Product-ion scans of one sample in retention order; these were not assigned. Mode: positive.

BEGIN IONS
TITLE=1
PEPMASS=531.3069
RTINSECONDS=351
451.3626 100
452.3699 23
283.1737 18
177.1116 10
133.0852 9
453.3707 9
257.2477 4
END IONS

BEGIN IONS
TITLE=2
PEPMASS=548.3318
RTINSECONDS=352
468.3893 100
451.3613 38
469.3918 22
283.1751 12
133.0835 10
407.3347 8
452.3679 7
470.3965 5
END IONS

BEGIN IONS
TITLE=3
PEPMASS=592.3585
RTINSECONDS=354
512.4152 100
495.3872 27
513.4185 22
177.1115 10
133.0849 8
514.4196 6
327.2050 6
496.3889 6
END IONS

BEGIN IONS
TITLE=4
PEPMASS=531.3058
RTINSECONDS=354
451.3607 100
452.3630 33
283.1733 18
177.1101 15
133.0844 15
89.0594 10
453.3671 4
END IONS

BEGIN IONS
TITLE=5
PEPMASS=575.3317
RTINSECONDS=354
495.3872 100
496.3945 23
177.1090 11
327.1995 8
133.0851 8
89.0606 8
456.3340 6
328.2073 6
497.3894 5
455.3344 5
497.4148 5
573.3380 4
END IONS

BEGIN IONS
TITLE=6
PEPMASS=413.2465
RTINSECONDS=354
333.2986 100
151.0966 69
334.3017 12
335.3090 12
152.0994 9
89.0584 9
231.0521 8
127.1435 6
334.3325 6
134.0914 5
85.1033 4
END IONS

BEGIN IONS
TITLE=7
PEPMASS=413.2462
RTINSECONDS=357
333.3001 100
151.0961 65
334.3020 27
152.0992 13
133.0838 10
231.0602 7
85.1001 7
113.1346 6
127.1462 5
99.1141 4
END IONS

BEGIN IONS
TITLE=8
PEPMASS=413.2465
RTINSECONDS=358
333.2989 100
151.0966 52
334.3065 15
133.0880 6
231.0530 6
151.1210 4
END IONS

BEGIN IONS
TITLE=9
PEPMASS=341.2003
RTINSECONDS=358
296.2997 100
339.2534 53
283.2061 50
240.2318 44
243.1185 42
279.0564 42
267.1862 36
253.1943 35
323.2641 34
199.1321 32
284.2551 32
275.2286 32
296.2330 30
159.1131 28
END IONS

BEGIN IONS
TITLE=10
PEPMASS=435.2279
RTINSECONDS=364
355.2831 100
356.2865 23
240.2328 18
357.2868 4
END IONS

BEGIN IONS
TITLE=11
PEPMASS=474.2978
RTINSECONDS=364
377.3264 100
471.3475 30
394.3522 25
195.1230 24
378.3313 18
472.3499 14
133.0867 14
333.2974 8
424.2690 5
177.1114 5
379.3286 5
151.1002 4
334.2999 4
395.3470 4
END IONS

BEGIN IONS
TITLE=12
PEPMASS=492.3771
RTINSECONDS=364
254.2472 100
255.2516 17
451.2000 6
END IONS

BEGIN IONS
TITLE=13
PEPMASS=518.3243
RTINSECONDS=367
438.3784 100
421.3529 76
439.3793 21
239.1486 21
422.3559 21
377.3294 11
471.3480 11
133.0852 10
472.3534 6
440.3778 6
411.3338 5
457.3273 5
177.1108 5
468.2971 5
END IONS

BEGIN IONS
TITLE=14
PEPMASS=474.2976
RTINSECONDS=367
377.3267 100
394.3487 30
195.1243 27
378.3297 23
472.3513 19
471.3494 14
201.1660 11
408.3309 9
219.1749 8
175.1447 6
247.1724 6
395.3691 6
133.0822 5
127.1476 5
END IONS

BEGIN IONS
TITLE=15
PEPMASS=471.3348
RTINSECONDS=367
377.3256 100
435.3228 38
247.1678 35
453.3382 28
219.1749 27
201.1630 26
436.3275 22
195.1216 20
394.3574 18
407.3333 11
333.3009 11
425.3421 10
454.3390 9
281.2241 9
END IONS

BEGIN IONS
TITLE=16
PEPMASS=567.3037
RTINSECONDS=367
487.3594 100
488.3620 25
443.3333 11
489.3641 4
END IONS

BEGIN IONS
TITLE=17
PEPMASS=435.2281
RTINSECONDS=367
355.2794 100
356.2857 12
133.0883 5
421.3670 4
END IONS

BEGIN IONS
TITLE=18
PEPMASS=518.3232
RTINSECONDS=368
438.3780 100
421.3520 90
439.3826 26
422.3578 26
239.1480 13
133.0863 11
377.3234 9
440.3835 5
END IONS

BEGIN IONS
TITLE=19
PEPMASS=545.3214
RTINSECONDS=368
465.3789 100
466.3827 30
283.1758 17
133.0844 14
467.4030 7
177.1095 7
422.3836 6
315.2914 6
113.1358 4
END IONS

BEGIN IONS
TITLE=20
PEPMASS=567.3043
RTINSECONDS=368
487.3599 100
488.3631 22
443.3349 12
END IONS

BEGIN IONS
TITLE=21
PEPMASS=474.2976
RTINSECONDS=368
377.3248 100
394.3544 24
195.1219 22
378.3319 16
395.3538 6
173.1309 5
379.3346 5
213.1631 5
333.3045 5
177.1117 5
472.3500 5
133.0877 4
END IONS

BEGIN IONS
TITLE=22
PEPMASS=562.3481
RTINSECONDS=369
482.4040 100
465.3792 35
483.4085 28
283.1752 11
133.0858 10
421.3526 9
466.3836 8
177.1125 5
END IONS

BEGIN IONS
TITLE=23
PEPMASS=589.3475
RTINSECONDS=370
509.4061 100
510.4127 25
510.4336 23
177.1120 16
133.0847 12
327.2087 7
511.4467 6
469.3471 5
466.4064 5
512.4160 4
315.2882 4
END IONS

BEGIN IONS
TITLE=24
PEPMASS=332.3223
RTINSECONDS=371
91.0533 100
136.1111 91
240.2664 43
241.2739 12
137.1155 7
151.1030 7
314.2289 5
89.0585 5
329.2023 5
END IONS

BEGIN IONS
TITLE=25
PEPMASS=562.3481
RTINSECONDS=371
482.4044 100
465.3786 40
483.4076 37
133.0860 16
466.3835 11
421.3531 11
177.1111 10
283.1780 9
484.4120 6
487.3636 5
END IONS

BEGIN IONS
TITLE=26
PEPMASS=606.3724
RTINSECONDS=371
526.4306 100
527.4338 35
509.4041 18
133.0856 17
465.3781 9
327.2011 8
177.1092 8
510.4096 6
528.4370 6
89.0582 5
END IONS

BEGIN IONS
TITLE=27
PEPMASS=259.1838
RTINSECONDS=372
185.1173 100
129.0546 66
111.0439 14
101.0590 14
186.1204 12
203.1261 9
147.0664 9
130.0580 5
END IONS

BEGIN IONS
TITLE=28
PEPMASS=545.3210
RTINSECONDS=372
465.3776 100
466.3815 31
133.0854 17
283.1736 17
467.3840 6
177.1105 6
END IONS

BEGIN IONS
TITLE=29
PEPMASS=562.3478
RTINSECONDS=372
482.4049 100
465.3785 35
483.4073 27
133.0849 12
466.3814 6
283.1765 6
421.3522 6
484.4097 5
END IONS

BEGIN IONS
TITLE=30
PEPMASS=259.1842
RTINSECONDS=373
185.1173 100
129.0548 68
101.0596 29
186.1171 16
111.0451 9
147.0669 7
131.0616 6
112.0441 6
257.2535 6
133.0468 5
229.1273 4
END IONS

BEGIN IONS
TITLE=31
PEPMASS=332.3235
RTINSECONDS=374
136.1099 100
240.2648 63
91.0544 32
151.1038 15
102.0835 12
250.1850 12
213.2383 12
119.0885 12
230.1972 12
237.1865 11
109.1013 10
272.2165 9
307.1805 7
END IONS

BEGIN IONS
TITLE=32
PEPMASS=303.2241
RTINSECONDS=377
285.2208 100
257.2287 98
212.2377 68
136.9974 58
109.1018 57
193.1196 53
124.1149 49
273.1834 48
91.0528 47
213.2455 47
287.2144 43
201.1638 42
219.1453 33
285.1825 33
END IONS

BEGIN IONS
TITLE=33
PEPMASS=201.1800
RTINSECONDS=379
103.0767 100
87.0409 36
117.0922 35
89.0519 26
163.1389 24
95.0844 23
97.0633 20
183.1706 14
END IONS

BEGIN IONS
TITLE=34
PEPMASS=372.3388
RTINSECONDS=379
283.2623 100
284.2668 30
233.0657 5
207.1714 5
129.0541 4
269.2641 4
194.1086 4
END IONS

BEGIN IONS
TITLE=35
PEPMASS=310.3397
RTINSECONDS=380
308.3314 100
97.0984 33
169.1923 33
212.8662 30
83.0809 28
225.1288 28
127.0735 24
END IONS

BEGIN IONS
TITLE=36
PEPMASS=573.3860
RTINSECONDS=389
133.0858 100
247.2059 59
291.2305 58
447.2611 57
177.1115 48
292.2323 27
221.1378 25
89.0591 22
335.2554 21
529.3710 20
165.0892 19
121.0629 18
448.2571 15
209.1179 14
END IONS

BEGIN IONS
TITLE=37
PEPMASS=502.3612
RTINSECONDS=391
485.3473 100
359.2065 33
486.3507 32
133.0863 18
291.2298 15
247.2046 12
177.1095 11
165.0908 9
360.2126 7
487.3532 7
209.1132 6
121.0656 5
134.0862 4
END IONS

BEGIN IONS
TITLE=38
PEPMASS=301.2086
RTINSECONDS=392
173.1325 100
159.1163 88
255.2097 87
133.0997 57
256.2113 21
134.1019 14
283.2032 13
185.1356 12
213.1628 12
109.1012 12
160.1189 11
174.1366 11
241.1589 10
265.1954 10
END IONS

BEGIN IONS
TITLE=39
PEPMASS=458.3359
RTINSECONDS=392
441.3181 100
315.1804 84
442.3267 33
121.0632 22
133.0843 19
443.3257 12
89.0579 9
316.1812 8
177.1129 7
377.3267 7
298.1929 7
254.1386 7
378.3205 6
407.1974 6
END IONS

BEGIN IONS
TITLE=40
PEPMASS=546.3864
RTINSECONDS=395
529.3734 100
530.3748 58
291.2375 56
133.0839 40
403.2326 37
134.0919 32
247.1992 30
497.3139 29
221.1389 23
543.3716 22
228.1217 16
487.3698 14
544.3790 14
177.1129 13
END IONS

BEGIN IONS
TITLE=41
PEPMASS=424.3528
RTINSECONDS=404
407.3362 100
408.3391 20
133.0864 9
239.1481 9
89.0605 5
177.1140 5
END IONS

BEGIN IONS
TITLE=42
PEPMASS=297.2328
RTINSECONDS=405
263.2382 100
155.1034 57
183.1462 42
151.1125 38
254.2833 37
281.2410 37
273.1056 36
243.2068 35
95.0853 34
111.0927 34
279.2320 34
97.0983 33
253.2554 32
233.2243 29
END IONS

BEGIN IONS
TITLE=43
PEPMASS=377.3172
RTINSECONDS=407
195.1214 100
363.3198 36
133.0853 25
89.0783 25
191.0907 22
177.1109 22
347.1710 21
195.0964 16
89.0591 15
86.1033 15
309.1773 14
85.0987 14
127.1409 13
325.2015 13
END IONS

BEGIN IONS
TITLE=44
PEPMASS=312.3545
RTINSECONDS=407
310.3462 100
257.2148 6
273.2603 6
288.1067 5
202.8845 5
250.1383 4
109.0980 4
269.1846 4
223.2008 4
END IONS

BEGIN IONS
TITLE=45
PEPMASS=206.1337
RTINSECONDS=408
188.1368 100
102.0518 68
76.0730 51
END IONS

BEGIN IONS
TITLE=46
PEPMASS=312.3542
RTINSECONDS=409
310.3492 100
135.1234 9
285.2986 8
271.8892 7
261.2202 7
END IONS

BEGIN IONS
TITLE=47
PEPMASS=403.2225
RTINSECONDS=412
185.0807 100
361.2221 39
273.0956 34
157.0121 32
217.0339 30
129.0185 29
259.1538 28
329.1572 26
139.0019 25
213.0764 25
401.3832 19
311.2948 17
312.2970 14
287.1508 10
END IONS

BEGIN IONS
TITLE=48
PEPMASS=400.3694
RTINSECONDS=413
311.2921 100
312.2968 23
161.1308 4
END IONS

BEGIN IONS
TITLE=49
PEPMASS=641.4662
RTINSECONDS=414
459.2788 100
133.0857 32
177.1120 31
460.2817 21
265.1729 11
415.2544 10
284.2611 9
566.3018 9
460.3235 8
584.3771 7
134.0901 7
409.2657 7
243.0875 6
131.1077 6
END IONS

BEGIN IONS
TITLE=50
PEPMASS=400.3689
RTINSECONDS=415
311.2928 100
312.2971 25
313.3079 9
270.2384 4
END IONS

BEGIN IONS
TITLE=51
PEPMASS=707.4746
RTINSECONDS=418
705.3813 100
592.3577 14
228.1647 13
338.2055 12
668.2350 12
279.1935 11
309.2125 11
579.3367 11
87.0465 11
626.4901 10
643.9825 10
285.1422 10
475.3356 10
392.1609 9
END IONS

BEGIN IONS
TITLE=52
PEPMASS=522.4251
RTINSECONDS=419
145.1218 100
505.4058 25
289.2362 20
146.1278 18
519.3521 14
152.0661 11
240.2343 11
143.1096 11
319.2165 11
101.0613 10
87.0388 10
191.1297 9
217.1807 9
362.1480 9
END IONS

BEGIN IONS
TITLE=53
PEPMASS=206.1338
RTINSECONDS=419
76.0772 100
188.1284 94
186.9627 83
174.1190 79
193.0117 72
147.0506 62
END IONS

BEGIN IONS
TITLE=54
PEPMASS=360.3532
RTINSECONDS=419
268.3015 100
269.2997 32
91.0510 20
297.3025 19
226.2181 13
211.1720 12
228.0730 11
299.0292 10
299.2056 10
151.8922 8
351.8584 8
151.9981 5
END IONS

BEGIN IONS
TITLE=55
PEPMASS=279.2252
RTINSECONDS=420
167.1017 100
149.0216 92
152.1513 82
133.1005 78
123.1213 75
137.1313 75
210.1550 75
260.2040 74
223.1676 66
161.1365 63
261.2122 62
236.1227 61
93.0651 56
244.2195 53
END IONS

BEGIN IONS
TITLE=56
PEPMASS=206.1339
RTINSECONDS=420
188.1300 100
170.1090 49
165.9539 23
END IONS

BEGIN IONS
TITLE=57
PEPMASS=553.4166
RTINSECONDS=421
550.6251 100
551.6282 84
298.3417 13
133.0849 12
177.1132 9
550.3343 8
371.2339 7
89.0597 7
471.3699 6
367.2443 4
265.1591 4
END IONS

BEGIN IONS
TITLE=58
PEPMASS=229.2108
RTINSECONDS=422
229.2134 100
103.0740 23
191.1759 14
95.0882 12
186.9757 9
131.0980 9
158.1128 8
141.9579 6
189.1021 6
145.9491 3
END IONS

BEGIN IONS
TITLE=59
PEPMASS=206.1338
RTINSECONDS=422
206.1372 100
188.1274 19
102.0536 17
170.1156 5
126.0917 4
189.1299 2
END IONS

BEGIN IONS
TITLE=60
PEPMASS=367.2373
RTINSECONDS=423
342.1603 100
365.0974 89
319.2691 88
325.2169 84
80.9464 82
127.0153 82
349.1610 82
343.1635 80
223.1385 78
307.1498 76
326.1896 76
201.1454 74
351.2221 74
232.1494 73
END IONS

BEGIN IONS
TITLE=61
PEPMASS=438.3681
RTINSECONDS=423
421.3526 100
422.3531 21
239.1466 15
89.0603 9
133.0864 6
315.2908 6
END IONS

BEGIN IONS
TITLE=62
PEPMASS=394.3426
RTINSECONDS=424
377.3249 100
378.3278 27
195.1197 25
333.3033 7
133.0860 7
END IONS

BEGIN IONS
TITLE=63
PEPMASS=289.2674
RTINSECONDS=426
107.0711 100
289.2683 27
89.0581 25
113.1300 16
112.1184 13
108.0740 13
99.1229 10
228.1237 9
221.1316 8
269.1950 8
287.2338 7
183.2122 6
END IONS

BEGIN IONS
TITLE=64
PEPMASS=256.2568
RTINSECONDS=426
80.9499 100
177.0741 85
195.0690 75
235.8683 70
121.0977 62
100.9997 57
116.9472 49
157.0820 45
198.8593 44
180.0323 41
239.1489 40
214.9819 32
END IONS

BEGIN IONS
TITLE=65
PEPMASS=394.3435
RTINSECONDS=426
195.1210 100
377.3232 73
308.0791 29
225.1326 29
251.0397 28
378.3292 27
339.0812 26
392.3378 25
122.0959 24
333.2926 22
346.9936 22
350.8372 21
311.2646 19
300.0254 18
END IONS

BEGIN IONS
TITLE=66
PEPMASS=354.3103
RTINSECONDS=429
331.3073 100
313.2919 36
113.0784 29
99.0652 15
349.2939 15
333.3000 14
131.0885 13
313.3744 11
85.1023 10
244.2172 8
332.2892 8
111.0619 8
181.0140 7
228.1179 7
END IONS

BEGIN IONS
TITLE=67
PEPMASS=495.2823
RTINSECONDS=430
413.3243 100
329.3093 32
229.2133 29
340.3617 27
395.2044 26
185.1747 25
271.2630 25
171.1733 24
131.0680 22
457.3460 20
484.0836 20
493.4150 20
493.2167 19
339.2052 19
END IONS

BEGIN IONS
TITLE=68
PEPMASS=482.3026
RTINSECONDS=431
147.1005 100
133.0845 94
89.0577 34
177.1093 34
228.1261 29
197.0470 28
373.2238 26
162.1228 24
471.8246 21
262.2013 18
103.0746 18
193.0453 17
373.7228 17
395.3103 17
END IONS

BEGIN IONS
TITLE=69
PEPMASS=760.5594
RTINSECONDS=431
133.0839 100
758.4769 86
177.1134 54
757.4935 48
191.1343 45
503.3063 45
678.4974 44
143.0857 43
309.0433 42
488.3087 41
192.1424 39
528.4109 39
613.8098 39
738.4763 39
END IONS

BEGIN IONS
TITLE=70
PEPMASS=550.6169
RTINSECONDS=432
298.3463 100
548.6190 39
310.3118 15
296.3443 15
191.1331 14
228.1252 13
547.3872 13
548.0199 12
89.0615 11
315.2161 11
519.4888 10
533.3283 10
447.2849 10
475.3472 10
END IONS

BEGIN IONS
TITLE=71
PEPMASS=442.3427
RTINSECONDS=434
188.1279 100
206.1381 19
189.1329 15
170.1197 5
423.3179 4
END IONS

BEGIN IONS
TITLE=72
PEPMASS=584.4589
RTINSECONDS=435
371.2289 100
501.3772 91
502.3781 45
133.0849 29
177.1137 20
372.2333 19
89.0583 18
567.4415 16
503.3802 15
185.1937 14
103.0724 14
327.2019 13
272.2049 10
582.4470 10
END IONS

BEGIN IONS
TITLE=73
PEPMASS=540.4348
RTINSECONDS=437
327.2029 100
133.0857 40
523.4231 28
177.1111 16
328.2090 11
215.2031 10
524.4172 10
147.1014 8
497.3520 8
283.1712 7
243.2308 6
497.4202 6
205.1364 6
229.2146 6
END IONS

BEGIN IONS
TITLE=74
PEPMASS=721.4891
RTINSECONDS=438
719.4965 100
718.5726 50
223.1517 49
682.4042 43
177.1160 38
361.2921 37
207.1805 37
718.3835 37
305.2578 35
511.1147 32
605.3606 32
411.2687 32
241.1715 30
633.4522 30
END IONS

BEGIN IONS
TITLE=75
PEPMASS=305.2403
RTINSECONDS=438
259.2412 100
260.2445 24
287.2361 18
177.1630 10
125.1343 10
149.1317 10
137.1368 7
135.1159 7
269.2318 6
181.1238 6
163.1474 6
189.1615 6
207.1402 5
137.9670 5
END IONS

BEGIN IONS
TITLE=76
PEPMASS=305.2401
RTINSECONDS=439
259.2423 100
287.2370 15
149.1319 13
260.2449 13
109.1002 12
95.0846 11
136.1178 7
181.1193 7
135.1174 7
189.1620 7
288.2368 6
269.2247 6
175.1510 5
209.1465 5
END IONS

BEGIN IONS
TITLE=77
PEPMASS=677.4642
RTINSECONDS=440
248.0823 100
563.3738 84
675.4771 69
674.5154 67
562.3799 64
648.0580 60
675.5235 58
672.5839 58
544.3727 54
177.1132 51
233.0959 51
342.0074 49
294.2037 49
206.0805 48
END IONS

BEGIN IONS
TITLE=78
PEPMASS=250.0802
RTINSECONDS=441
232.0751 100
204.0797 24
233.0772 17
203.0716 10
105.0328 7
205.0817 6
177.0697 5
END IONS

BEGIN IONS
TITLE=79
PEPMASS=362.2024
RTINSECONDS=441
250.0856 100
232.0754 74
204.0809 14
251.0885 13
233.0792 11
203.0712 5
END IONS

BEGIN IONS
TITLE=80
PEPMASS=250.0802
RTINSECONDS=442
232.0749 100
204.0801 25
233.0760 13
203.0716 8
178.0764 5
END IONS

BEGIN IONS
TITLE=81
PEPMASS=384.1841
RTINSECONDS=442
272.0678 100
337.3656 81
178.0739 69
315.1603 63
273.0834 58
170.1124 55
313.1016 47
343.1001 43
227.0643 42
272.2390 33
366.3689 33
344.2293 32
313.3081 27
382.3462 25
END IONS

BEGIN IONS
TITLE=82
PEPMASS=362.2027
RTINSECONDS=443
250.0860 100
232.0768 60
204.0813 19
251.0868 12
233.0752 10
347.3103 7
291.1125 6
205.0863 5
147.0435 5
89.0592 5
END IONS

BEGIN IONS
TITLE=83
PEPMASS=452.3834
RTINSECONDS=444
435.3686 100
436.3722 29
133.0845 10
239.1478 10
177.1121 5
437.3794 4
89.0587 4
END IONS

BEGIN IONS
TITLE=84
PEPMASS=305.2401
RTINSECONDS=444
259.2425 100
287.2398 34
260.2470 20
189.1661 15
121.0983 13
163.1484 12
269.2266 12
125.1295 12
212.2335 8
149.1330 8
288.2381 8
95.0875 7
249.1828 7
163.1125 6
END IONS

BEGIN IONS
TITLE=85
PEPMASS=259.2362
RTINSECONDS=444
177.1632 100
189.1646 44
203.1815 16
178.1671 15
163.1440 11
190.1640 11
177.2114 9
105.0748 5
123.1155 5
95.0846 5
END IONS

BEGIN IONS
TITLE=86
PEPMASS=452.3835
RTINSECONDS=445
435.3688 100
239.1466 20
133.0856 18
436.3715 16
391.3435 13
437.3666 7
177.1125 7
89.0577 5
285.2758 5
END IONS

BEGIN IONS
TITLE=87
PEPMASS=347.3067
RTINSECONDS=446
151.0965 100
305.2478 68
89.0593 49
133.0865 29
259.2417 18
306.2528 12
152.0990 7
163.1452 6
189.1593 4
90.0628 4
85.1011 4
END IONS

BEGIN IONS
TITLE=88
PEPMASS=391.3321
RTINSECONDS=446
195.1238 100
133.0865 69
177.1117 60
196.1265 21
89.0619 16
329.3157 14
197.2293 12
151.0839 11
88.0494 10
107.0708 9
151.0999 9
225.0370 9
83.0800 8
113.1296 8
END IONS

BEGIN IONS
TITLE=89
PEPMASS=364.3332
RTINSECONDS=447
347.3153 100
151.0950 47
348.3188 19
133.0860 14
303.2869 11
89.0598 6
107.0711 6
260.2390 5
285.2724 5
197.2271 5
152.1010 4
250.0940 4
END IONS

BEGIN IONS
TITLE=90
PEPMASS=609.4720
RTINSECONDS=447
259.2419 100
305.2465 34
260.2445 24
135.1179 6
306.2524 5
END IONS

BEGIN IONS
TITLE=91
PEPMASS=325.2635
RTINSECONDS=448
263.2343 100
219.1992 91
242.2166 91
309.0363 91
285.2870 88
118.0670 85
267.2738 68
END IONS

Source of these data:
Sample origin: Homo sapiens
Acquired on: maXis
Preparation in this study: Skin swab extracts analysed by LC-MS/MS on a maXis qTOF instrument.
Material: skin swab extract
Data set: skin swabs
Accession: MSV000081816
